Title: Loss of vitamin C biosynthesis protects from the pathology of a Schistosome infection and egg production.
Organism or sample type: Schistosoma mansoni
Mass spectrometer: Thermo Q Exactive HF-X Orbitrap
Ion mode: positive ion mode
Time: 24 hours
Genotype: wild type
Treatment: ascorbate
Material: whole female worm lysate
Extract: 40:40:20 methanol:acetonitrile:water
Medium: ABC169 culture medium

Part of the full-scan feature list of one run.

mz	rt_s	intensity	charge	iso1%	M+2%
886.629	140	1.4e5	1	59	-
125.090	141	3.6e5	-	-	-
165.113	141	2.4e5	-	-	-
81.045	141	2.0e5	-	-	-
166.097	141	2.0e5	-	-	-
118.065	141	2.0e5	-	-	-
74.060	141	1.5e5	-	-	-
195.138	141	1.2e5	-	-	-
824.613	141	1.1e5	-	-	-
77.821	141	1.0e5	-	-	-
821.527	141	9.3e4	-	-	-
129.102	141	9.1e4	-	-	-
117.749	141	9.0e4	-	-	-
220.177	141	6.1e4	-	-	-
118.063	142	9.4e5	-	-	-
257.146	142	8.4e5	-	-	-
192.159	142	5.2e5	-	-	-
304.299	142	2.7e5	-	-	-
284.330	142	2.5e5	-	-	-
502.372	142	2.4e5	-	-	-
354.284	142	2.3e5	-	-	-
751.545	142	2.0e5	-	-	-
208.169	142	1.8e5	-	-	-
471.305	142	1.8e5	-	-	-
485.357	142	1.7e5	-	-	-
599.388	142	1.5e5	-	-	-
110.060	142	1.3e5	-	-	-
399.250	142	1.3e5	-	-	-
482.404	142	1.3e5	-	-	-
97.076	142	1.3e5	-	-	-
288.180	142	1.1e5	-	-	-
438.378	142	9.8e4	-	-	-
147.076	142	8.2e4	-	-	-
85.039	142	7.2e4	-	-	-
118.089	143	1.1e6	-	-	-
118.090	143	6.2e5	-	-	-
118.095	143	3.4e5	-	-	-
176.128	143	3.3e5	-	-	-
253.118	143	2.0e5	-	-	-
118.097	143	1.5e5	-	-	-
101.060	143	1.0e5	-	-	-
246.133	143	8.7e4	-	-	-
236.122	143	8.1e4	-	-	-
219.174	144	3.4e5	-	-	-
174.148	144	3.4e5	-	-	-
70.065	144	1.3e5	-	-	-
107.085	144	8.6e4	-	-	-
103.955	146	2.0e5	-	-	-
89.079	146	1.2e5	-	-	-
124.112	146	1.1e5	-	-	-
255.158	147	1.0e5	-	-	-
546.398	148	1.8e5	-	-	-
816.641	148	1.5e5	-	-	-
753.561	148	1.5e5	-	-	-
878.666	148	1.4e5	-	-	-
774.631	148	1.2e5	-	-	-
928.682	148	9.0e4	-	-	-
113.071	148	6.9e4	-	-	-
130.086	149	1.1e6	-	-	-
118.093	149	4.3e5	-	-	-
724.525	149	3.9e5	-	-	-
310.309	149	1.4e5	-	-	-
903.678	149	7.5e4	-	-	-
744.552	150	1.3e5	-	-	-
81.070	150	1.0e5	-	-	-
283.117	150	9.2e4	-	-	-
292.263	152	1.8e5	-	-	-
300.198	152	1.4e5	-	-	-
367.164	152	9.7e4	-	-	-
797.621	152	8.4e4	-	-	-
77.866	152	7.5e4	-	-	-
230.139	153	9.8e5	-	-	-
257.146	153	9.5e5	-	-	-
118.083	153	4.8e5	-	-	-
158.040	153	1.6e5	-	-	-
105.110	153	1.1e5	-	-	-
136.021	153	1.0e5	-	-	-
191.102	153	9.4e4	-	-	-
98.096	153	6.0e4	-	-	-
175.107	155	2.1e5	-	-	-
200.200	156	9.5e5	-	-	-
313.321	156	7.2e5	1	24	-
118.097	156	2.3e5	-	-	-
259.282	156	2.1e5	-	-	-
128.070	156	1.4e5	-	-	-
732.586	156	1.3e5	-	-	-
720.586	156	1.2e5	-	-	-
72.081	156	1.1e5	-	-	-
98.071	157	8.3e5	-	-	-
194.154	157	1.2e5	-	-	-
108.057	158	3.0e5	-	-	-
117.102	158	2.2e5	-	-	-
141.071	158	1.7e5	-	-	-
270.315	158	1.6e5	-	-	-
740.520	158	1.5e5	-	-	-
111.091	158	1.1e5	-	-	-
622.406	158	9.4e4	-	-	-
77.809	158	8.5e4	-	-	-
233.914	159	9.1e5	-	-	-
330.191	159	2.3e5	-	-	-
